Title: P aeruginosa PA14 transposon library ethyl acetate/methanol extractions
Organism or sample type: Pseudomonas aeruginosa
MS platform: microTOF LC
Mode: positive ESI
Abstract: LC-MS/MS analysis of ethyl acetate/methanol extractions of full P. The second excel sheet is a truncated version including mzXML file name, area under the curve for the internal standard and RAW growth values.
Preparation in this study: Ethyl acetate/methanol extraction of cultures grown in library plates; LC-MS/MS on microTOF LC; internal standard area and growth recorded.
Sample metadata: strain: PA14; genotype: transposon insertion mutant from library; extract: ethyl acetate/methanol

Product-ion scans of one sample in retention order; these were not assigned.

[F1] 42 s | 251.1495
strong (>30%): 195.113
medium (5-30%): 93.045 110.069 122.094 125.069 167.119 175.126 194.122 198.930 207.111

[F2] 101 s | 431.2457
strong (>30%): 217.118
medium (5-30%): 86.096 181.089 185.095 187.142 215.141 218.128 235.085 318.176 332.146

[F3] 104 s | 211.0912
strong (>30%): 168.066 183.091 196.061
medium (5-30%): 110.065 129.047 156.073 160.038 167.070 169.073 184.095

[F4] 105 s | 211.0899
strong (>30%): 168.066 183.094 196.066 211.087
medium (5-30%): 110.069 143.041 156.079 163.084 166.077 169.074

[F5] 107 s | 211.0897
strong (>30%): 168.068 196.063 211.086
medium (5-30%): 110.070 169.074 182.076 183.092 197.072
weak (<5%): 184.089 193.074

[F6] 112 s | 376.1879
strong (>30%): 181.098 229.156 239.139 312.192
medium (5-30%): 125.073 153.099 218.089 230.162 240.143 294.182

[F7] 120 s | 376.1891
strong (>30%): 116.072 125.072 136.078 153.104 229.156 233.126 239.137
medium (5-30%): 119.049 155.088 312.192

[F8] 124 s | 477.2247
strong (>30%): 151.065 214.054 229.156 249.091
medium (5-30%): 157.096 168.066 181.099 183.150 237.119 378.132

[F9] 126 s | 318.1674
strong (>30%): 153.100 160.074 227.120 228.125 300.173
medium (5-30%): 120.081 125.069 142.082 181.097 226.154

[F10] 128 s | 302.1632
strong (>30%): 84.047 136.076 147.074 169.134 197.126 227.107 233.129
medium (5-30%): 130.054 244.126 261.120

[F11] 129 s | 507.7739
strong (>30%): 110.073 217.119 266.126 314.173 328.174 345.168 363.180 474.209
medium (5-30%): 155.093 181.095

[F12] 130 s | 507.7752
strong (>30%): 217.118 266.127 314.173
medium (5-30%): 110.071 237.115 328.180 345.167 346.159 363.176 474.211

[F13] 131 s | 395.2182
strong (>30%): 70.069 110.072 155.093 217.116 249.096 266.125
medium (5-30%): 156.093 175.098 221.106 363.179

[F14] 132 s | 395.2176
strong (>30%): 110.071 155.091 217.121 249.101 266.127
medium (5-30%): 209.089 221.105 300.150 322.185 328.140

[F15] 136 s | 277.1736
strong (>30%): 70.064 84.044 86.098 130.051 147.075 169.132 183.150 211.143 227.104 244.126

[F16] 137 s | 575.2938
strong (>30%): 217.131 245.125 331.162 428.212
medium (5-30%): 120.080 218.137 226.117 244.127 314.135 429.216

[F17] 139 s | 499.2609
strong (>30%): 217.117 346.151 363.173 474.205
medium (5-30%): 191.080 207.129 211.140 266.116 314.180 364.209

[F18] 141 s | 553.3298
strong (>30%): 211.143 229.156 230.114 244.130
medium (5-30%): 183.150 213.091 231.115 245.119 309.144 310.212

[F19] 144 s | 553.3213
strong (>30%): 229.153 230.116 244.132
medium (5-30%): 183.148 211.139 212.103 233.127 245.113 309.142 325.188

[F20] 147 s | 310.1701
strong (>30%): 120.079 147.112 217.134 244.167
medium (5-30%): 84.078 129.102 130.086 209.125 245.164 300.176

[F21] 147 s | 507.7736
strong (>30%): 181.101 195.112 217.116 314.171 346.154 363.178 474.211
medium (5-30%): 213.120 328.151 473.224

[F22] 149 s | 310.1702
strong (>30%): 120.081 147.113 217.133 244.166
medium (5-30%): 70.066 84.080 104.053 130.087 226.154 300.171

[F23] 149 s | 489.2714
strong (>30%): 136.078 183.149 211.143 233.129 261.124
medium (5-30%): 70.064 116.069 234.128 279.133 376.191

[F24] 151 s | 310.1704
strong (>30%): 120.081 217.133 244.165
medium (5-30%): 70.066 84.082 129.104 130.087 147.113 245.131 300.170

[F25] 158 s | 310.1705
strong (>30%): 147.114 217.135 244.164
medium (5-30%): 70.066 84.080 104.057 120.078 153.053 245.152 275.760

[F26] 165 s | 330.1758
strong (>30%): 70.066 120.081 141.104 169.097 183.109 217.134 270.161 298.158
medium (5-30%): 152.090 271.165

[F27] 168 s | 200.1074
strong (>30%): 159.068 184.075 185.087 200.107
medium (5-30%): 134.018 156.080 158.061 160.071 173.082 174.970

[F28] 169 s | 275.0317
strong (>30%): 275.033
medium (5-30%): 123.015 137.011 148.118 155.992 202.079 214.128 232.017 247.026 260.012

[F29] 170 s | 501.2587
strong (>30%): 184.078 229.099 230.112
medium (5-30%): 136.074 183.151 213.092 217.139 231.112 261.123 337.223

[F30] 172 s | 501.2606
strong (>30%): 155.081 213.083 230.114 337.222
medium (5-30%): 136.074 183.151 217.132 233.130 252.135 261.123

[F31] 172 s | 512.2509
strong (>30%): 120.079 136.075 217.134 218.138 230.114 359.201
medium (5-30%): 147.048 233.134 405.215 502.261

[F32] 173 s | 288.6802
strong (>30%): 110.072 178.135 223.155
medium (5-30%): 70.062 111.076 116.070 179.139 206.127 251.147 270.185

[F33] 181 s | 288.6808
strong (>30%): 110.071 178.134 223.154
medium (5-30%): 70.066 86.097 116.071 206.122 224.162 251.152 270.180

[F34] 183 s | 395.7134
strong (>30%): 120.080 136.076 217.134 229.157 245.123 261.125
medium (5-30%): 70.067 98.059 155.085 233.126

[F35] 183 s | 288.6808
strong (>30%): 110.072
medium (5-30%): 86.097 95.066 161.088 172.078 178.133 185.091 212.178 223.165 249.188

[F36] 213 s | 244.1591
strong (>30%): 159.066 184.076
medium (5-30%): 158.057 172.071 175.058 185.087 186.062 212.103 216.111 242.158

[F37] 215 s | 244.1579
strong (>30%): 159.068 172.075 184.074 185.082
medium (5-30%): 146.058 158.056 160.071 175.065 186.060 242.154

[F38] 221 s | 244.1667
strong (>30%): 159.067 244.169
medium (5-30%): 146.058 160.071 172.077 173.082 175.062 184.072 185.084 242.157

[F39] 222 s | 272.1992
strong (>30%): 159.068 172.079 184.075 270.189 272.201
medium (5-30%): 160.074 162.051 175.059 185.081 202.106

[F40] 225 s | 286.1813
strong (>30%): 159.069 172.075 184.074 286.181
medium (5-30%): 160.068 162.055 183.069 198.089 199.093 270.189

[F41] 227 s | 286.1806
strong (>30%): 159.065 172.071 184.075 270.183 286.184
medium (5-30%): 158.056 160.075 175.057 186.059 198.091

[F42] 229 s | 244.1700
strong (>30%): 159.069 244.170
medium (5-30%): 146.064 160.074 172.079 175.061 184.076 185.081 242.153
weak (<5%): 173.083

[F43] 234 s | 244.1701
strong (>30%): 159.067 244.170
medium (5-30%): 160.073 172.077 175.060 184.077 185.084 186.057 242.151
weak (<5%): 173.079

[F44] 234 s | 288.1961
strong (>30%): 159.070 160.074 175.066 184.077 188.067 198.091 270.187 286.181 288.193
medium (5-30%): 172.076

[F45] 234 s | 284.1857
strong (>30%): 159.070 184.079 186.056 188.068 198.091 199.091 200.072
medium (5-30%): 158.058 175.057 226.126

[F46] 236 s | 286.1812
strong (>30%): 162.054 183.069 184.076 198.091 286.181
medium (5-30%): 159.069 160.075 171.066 175.063 186.081

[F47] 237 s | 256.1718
strong (>30%): 159.068 172.075 183.066 184.075 198.090
medium (5-30%): 130.068 158.061 175.064 186.056 212.106

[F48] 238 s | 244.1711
strong (>30%): 159.068 244.170
medium (5-30%): 172.076 184.076 185.083 242.153
weak (<5%): 130.066 160.074 168.080 173.079

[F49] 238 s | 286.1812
strong (>30%): 159.066 184.075 198.089 286.179
medium (5-30%): 162.057 172.075 175.063 186.061 188.066 284.170

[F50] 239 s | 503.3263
strong (>30%): 244.169
medium (5-30%): 245.174 260.164
weak (<5%): 171.142 173.082 177.012 242.151 244.989 246.143 468.382

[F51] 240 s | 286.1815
strong (>30%): 159.065 184.075 286.180
medium (5-30%): 146.061 160.073 172.074 175.063 185.080 198.090 199.101

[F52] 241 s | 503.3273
strong (>30%): 244.171 260.165
medium (5-30%): 171.140 172.078 221.033 245.174 258.179 261.167 276.162 295.185

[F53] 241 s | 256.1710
strong (>30%): 159.066 172.078 175.063 184.074 186.058 188.065
medium (5-30%): 107.023 146.061 162.054 198.093

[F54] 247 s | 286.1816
strong (>30%): 159.068 175.060 198.089 286.180
medium (5-30%): 147.064 162.055 172.074 174.056 184.074 212.103

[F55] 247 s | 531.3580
strong (>30%): 260.165 270.184 272.199
medium (5-30%): 229.155 261.168 262.150 271.189 273.203 274.178 377.872

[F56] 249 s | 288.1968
strong (>30%): 159.068 172.077 175.064 184.075 286.182 288.197
medium (5-30%): 158.056 160.074 186.085 188.071

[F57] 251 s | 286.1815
strong (>30%): 159.068 162.054 184.075 198.090 286.180
medium (5-30%): 158.059 172.076 175.063 185.078 188.073

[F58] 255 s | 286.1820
strong (>30%): 159.068 175.061 184.074 198.089 286.180
medium (5-30%): 162.055 183.067 186.087 188.071 284.197

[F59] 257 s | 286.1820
strong (>30%): 159.066 184.076 198.092 286.180
medium (5-30%): 158.061 162.055 172.074 175.062 183.066 185.082

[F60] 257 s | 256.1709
strong (>30%): 159.068 175.062 184.074 186.056 256.169
medium (5-30%): 158.061 172.077 185.083 188.074 200.070

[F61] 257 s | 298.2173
strong (>30%): 159.067 172.078 173.083 298.213
medium (5-30%): 184.073 198.093 199.094 212.105 256.964 296.202

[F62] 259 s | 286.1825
strong (>30%): 159.068 184.075 198.090 286.182
medium (5-30%): 158.058 162.055 172.073 175.063 183.068 185.084

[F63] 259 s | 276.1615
strong (>30%): 175.063 274.182 276.161
medium (5-30%): 146.060 147.068 159.066 176.065 188.072 202.084 273.203

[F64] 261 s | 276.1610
strong (>30%): 159.066 175.061 274.182
medium (5-30%): 146.059 174.055 176.066 186.089 188.070 273.202 276.161

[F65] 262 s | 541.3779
strong (>30%): 270.185 272.199
medium (5-30%): 271.190 273.201 286.176
weak (<5%): 159.064 172.069 176.063 274.180 347.269

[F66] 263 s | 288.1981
strong (>30%): 159.068 286.179 288.196
medium (5-30%): 158.060 162.055 172.075 175.062 184.074 186.084 198.089

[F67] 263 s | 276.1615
strong (>30%): 159.066 175.062 273.204 274.182
medium (5-30%): 147.066 162.053 172.075 176.065 188.071 276.162

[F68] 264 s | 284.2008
strong (>30%): 158.059 159.067 172.075 183.067 184.074 198.091 284.198
medium (5-30%): 175.062 185.082 186.056

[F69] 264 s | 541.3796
strong (>30%): 270.183 272.200
medium (5-30%): 271.187 273.200
weak (<5%): 186.089 268.169 270.065 286.178 424.476 425.422

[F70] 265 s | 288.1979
strong (>30%): 159.067 288.196
medium (5-30%): 158.059 162.055 172.074 175.062 184.075 186.085 198.090 286.180

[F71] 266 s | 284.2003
strong (>30%): 158.059 159.068 172.075 184.075 198.091 212.105 284.201
medium (5-30%): 162.053 175.063 183.065

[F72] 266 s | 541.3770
strong (>30%): 270.184 272.200
medium (5-30%): 271.187 273.202
weak (<5%): 159.064 211.982 243.156 274.182 284.195 344.377

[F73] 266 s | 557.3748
strong (>30%): 270.182 272.200 286.179 288.193
medium (5-30%): 159.070 271.184 273.199 287.187 289.198
weak (<5%): 336.802

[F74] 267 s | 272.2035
strong (>30%): 159.068 270.186 272.202
medium (5-30%): 160.072 172.076 184.076 185.082 186.088
weak (<5%): 168.081 173.080

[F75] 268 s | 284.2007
strong (>30%): 158.059 159.067 172.073 183.066 184.076 198.092 284.200
medium (5-30%): 162.057 175.061 186.058

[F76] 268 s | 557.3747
strong (>30%): 270.185 272.201 286.179 288.196
medium (5-30%): 271.185 273.206 284.203 287.185 289.201
weak (<5%): 290.207

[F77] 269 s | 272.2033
strong (>30%): 159.069 184.076 270.187 272.202
medium (5-30%): 160.073 172.076 185.083 186.089
weak (<5%): 173.081 175.063

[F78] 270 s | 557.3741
strong (>30%): 270.186 271.189 272.202 286.182 288.196
medium (5-30%): 273.208 284.204 287.185 289.199 298.222

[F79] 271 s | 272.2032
strong (>30%): 270.186 272.202
medium (5-30%): 159.068 172.076 184.076 185.082 186.089
weak (<5%): 160.073 168.081 175.063

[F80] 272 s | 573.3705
strong (>30%): 286.182 287.185 288.194
medium (5-30%): 175.059 198.094 272.203 284.203 289.202 300.194 421.830

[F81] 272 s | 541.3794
strong (>30%): 270.186 272.200
medium (5-30%): 271.188 273.206
weak (<5%): 184.072 198.094 274.189 286.178 287.186 310.177

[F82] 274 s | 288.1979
strong (>30%): 288.197
medium (5-30%): 158.061 159.068 162.055 172.075 175.064 184.075 186.086 198.090 286.181

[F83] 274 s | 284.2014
strong (>30%): 159.068 172.073 183.068 184.075 186.060 198.091 284.201
medium (5-30%): 160.074 175.059 212.107

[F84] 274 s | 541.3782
strong (>30%): 270.187 272.201
medium (5-30%): 271.190 273.203
weak (<5%): 185.082 186.088

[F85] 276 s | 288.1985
strong (>30%): 288.197
medium (5-30%): 159.068 162.055 172.075 175.062 184.075 188.071 198.091 286.181
weak (<5%): 158.061

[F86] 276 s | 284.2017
strong (>30%): 159.067 175.063 184.075 186.058 198.090 284.201
medium (5-30%): 172.076 185.082 212.105 226.123

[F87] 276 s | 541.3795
strong (>30%): 270.185 272.201
medium (5-30%): 271.187 273.203

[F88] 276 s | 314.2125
strong (>30%): 159.069 172.076 314.211
medium (5-30%): 158.061 160.072 175.069 183.069 184.075 188.067 312.196

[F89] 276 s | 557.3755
strong (>30%): 272.201 286.180 288.197
medium (5-30%): 270.185 271.190 273.207 284.197 287.185
weak (<5%): 289.193 296.204

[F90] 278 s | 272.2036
strong (>30%): 272.202
medium (5-30%): 159.068 172.076 184.075 185.082 270.186
weak (<5%): 160.073 168.081 173.081 186.087

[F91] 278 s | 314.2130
strong (>30%): 158.060 159.068 172.075 175.062 184.074 185.082 188.068
medium (5-30%): 162.055 174.054 296.197

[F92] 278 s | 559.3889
strong (>30%): 272.201 288.195
medium (5-30%): 185.082 270.185 271.187 273.205 286.181 289.193 298.216
weak (<5%): 274.209

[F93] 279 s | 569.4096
strong (>30%): 272.202 273.201 288.197 298.215 299.220
medium (5-30%): 270.180 271.193 284.197 286.184 300.192

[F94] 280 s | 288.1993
strong (>30%): 288.197
medium (5-30%): 159.068 162.055 172.075 175.063 186.087
weak (<5%): 158.059 160.071 188.071 286.182

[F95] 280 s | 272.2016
strong (>30%): 159.068 272.200
medium (5-30%): 172.077 175.062 184.074 186.083 270.184
weak (<5%): 160.070 173.081 185.084

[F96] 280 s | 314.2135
strong (>30%): 159.066 172.075 314.209
medium (5-30%): 158.057 160.074 162.053 174.058 175.062 184.077 185.083

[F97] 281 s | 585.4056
strong (>30%): 288.194 298.218
medium (5-30%): 289.202 296.201 299.219 300.196
weak (<5%): 270.188 272.199 297.211 301.193

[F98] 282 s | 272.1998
strong (>30%): 270.188 272.199
medium (5-30%): 159.069 172.075 175.061 176.065 184.077 185.082 186.053 188.065

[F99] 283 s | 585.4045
strong (>30%): 288.197 298.215
medium (5-30%): 289.197 296.200 299.223
weak (<5%): 159.066 172.072 176.064 297.218 300.197

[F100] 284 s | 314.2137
strong (>30%): 159.067 172.077 314.211
medium (5-30%): 158.060 160.076 162.053 175.062 184.076 188.071 296.200
